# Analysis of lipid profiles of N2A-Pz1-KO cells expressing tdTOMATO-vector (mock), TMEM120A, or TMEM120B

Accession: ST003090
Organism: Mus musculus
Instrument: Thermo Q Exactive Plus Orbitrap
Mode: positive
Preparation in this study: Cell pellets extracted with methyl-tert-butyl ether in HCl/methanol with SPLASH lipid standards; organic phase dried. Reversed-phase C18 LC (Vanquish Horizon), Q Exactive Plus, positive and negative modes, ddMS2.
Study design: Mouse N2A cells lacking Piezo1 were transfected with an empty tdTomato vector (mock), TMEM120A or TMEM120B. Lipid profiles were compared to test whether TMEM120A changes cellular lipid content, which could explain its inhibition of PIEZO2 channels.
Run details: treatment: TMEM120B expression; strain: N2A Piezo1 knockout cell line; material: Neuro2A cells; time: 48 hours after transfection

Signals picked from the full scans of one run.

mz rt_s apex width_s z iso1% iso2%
700.5715 791 1.5e6 9 1 44 12
636.4950 792 1.0e6 12 1 44 11
729.5897 792 3.1e6 11 1 42 11
790.5576 794 1.9e7 15 1 47 12
738.5047 794 8.7e5 12 1 55 -
706.5933 795 7.7e5 8 - - -
794.5887 796 5.4e6 21 1 49 13
840.5737 796 2.1e6 13 1 53 15
716.5577 796 8.9e5 21 - - -
744.0447 796 7.1e5 11 1 20 -
720.9499 797 1.7e6 8 2 64 -
705.5903 797 1.1e6 12 - - -
892.5977 797 1.0e6 11 1 30 -
732.5527 798 2.0e8 13 1 45 11
792.6094 798 4.7e6 13 1 49 13
743.5424 798 1.1e6 10 - - -
770.5679 798 7.4e5 18 - - -
913.5763 798 6.9e5 12 - - -
754.5340 798 6.6e6 14 1 46 -
908.6207 798 4.5e6 12 1 53 17
632.5683 798 1.3e6 11 - - -
732.2699 800 2.1e7 13 1 27 5
754.2508 800 3.3e6 13 - - -
631.5650 800 2.8e6 12 - - -
891.5942 800 1.8e6 12 - - -
807.5709 800 2.8e6 15 - - -
717.5897 800 1.4e6 11 - - -
734.4582 800 1.0e6 10 - - -
792.3262 801 9.8e5 13 - - -
749.2954 802 8.6e6 13 1 31 5
755.2543 802 1.1e6 13 1 17 -
806.5675 803 5.0e6 16 - - -
816.5732 803 2.5e6 14 1 49 -
720.5530 803 4.4e6 14 1 45 -
733.9564 803 1.3e6 11 1 33 -
758.5677 804 1.1e8 15 1 48 12
782.5677 804 1.9e7 12 1 45 11
536.5030 804 1.4e6 13 - - -
690.5057 804 3.4e6 12 1 41 -
780.5500 805 4.1e6 14 1 48 -
804.5500 805 8.2e5 10 1 48 -
714.5397 806 9.1e5 10 1 38 -
761.5767 807 2.5e6 13 - - -
832.5833 807 4.2e6 11 1 56 -
764.5203 807 2.9e6 11 1 51 -
755.6183 808 4.3e6 11 1 24 -
820.6046 808 1.4e6 17 1 51 -
766.5723 808 1.4e6 16 1 62 15
818.6252 808 1.8e6 13 1 52 -
753.6118 809 3.9e7 10 1 44 -
692.5576 809 2.7e7 11 1 42 10
808.5834 809 1.9e7 11 1 53 -
752.6057 809 2.6e6 10 - - -
775.5933 809 1.4e6 13 - - -
746.5680 810 1.6e7 11 1 47 13
740.5210 810 6.3e6 10 1 42 -
742.5735 810 1.1e6 10 1 48 -
716.5215 810 5.9e6 13 1 49 -
776.5783 811 1.3e6 14 - - -
862.6148 811 1.1e6 12 1 52 16
677.3335 811 1.1e6 9 1 36 -
802.3469 811 8.1e5 9 1 38 9
784.5832 812 2.9e7 11 1 48 -
836.5993 812 7.1e6 13 1 50 14
660.3068 812 2.9e6 9 1 29 5
369.3508 812 2.2e6 11 1 34 6
711.5655 812 8.6e5 10 1 48 -
790.5365 812 3.2e6 10 1 52 18
746.2845 812 1.2e6 8 1 30 8
834.5990 813 3.4e6 23 1 58 -
787.5925 813 7.2e5 11 - - -
309.3144 813 7.2e5 8 1 25 -
731.6050 813 1.1e7 10 1 47 12
718.5734 814 6.1e7 10 1 46 11
832.2620 814 9.8e6 7 1 30 5
772.5830 814 8.0e6 11 1 49 14
849.2886 814 4.6e6 7 1 32 -
854.2440 814 1.8e6 6 1 34 -
766.5361 815 9.5e6 11 1 49 14
740.5548 815 2.2e6 8 1 41 6
734.5680 816 9.3e7 10 1 45 11
756.5502 816 3.4e6 6 1 43 -
816.6069 816 1.9e6 5 1 50 -
794.6249 817 3.2e7 9 1 47 12
792.5881 817 2.4e6 10 1 53 -
742.5374 817 2.3e6 19 1 56 -
818.5888 817 2.1e6 10 1 55 -
676.5261 817 1.2e6 9 1 46 11
734.9650 818 2.1e6 6 2 62 -
757.6211 820 1.8e6 10 1 48 18
706.5728 820 1.3e6 12 1 45 -
770.5940 820 7.8e5 6 - - -
744.5890 820 1.9e7 15 1 48 11
844.6044 820 1.2e6 13 1 51 -
771.5734 821 1.7e6 5 2 96 -
760.5835 821 4.1e8 12 1 49 13
820.6404 821 1.2e7 11 1 53 14
538.5185 821 8.0e6 10 1 33 9
768.5878 821 7.1e6 11 1 49 -
520.5079 822 2.1e6 9 1 37 -
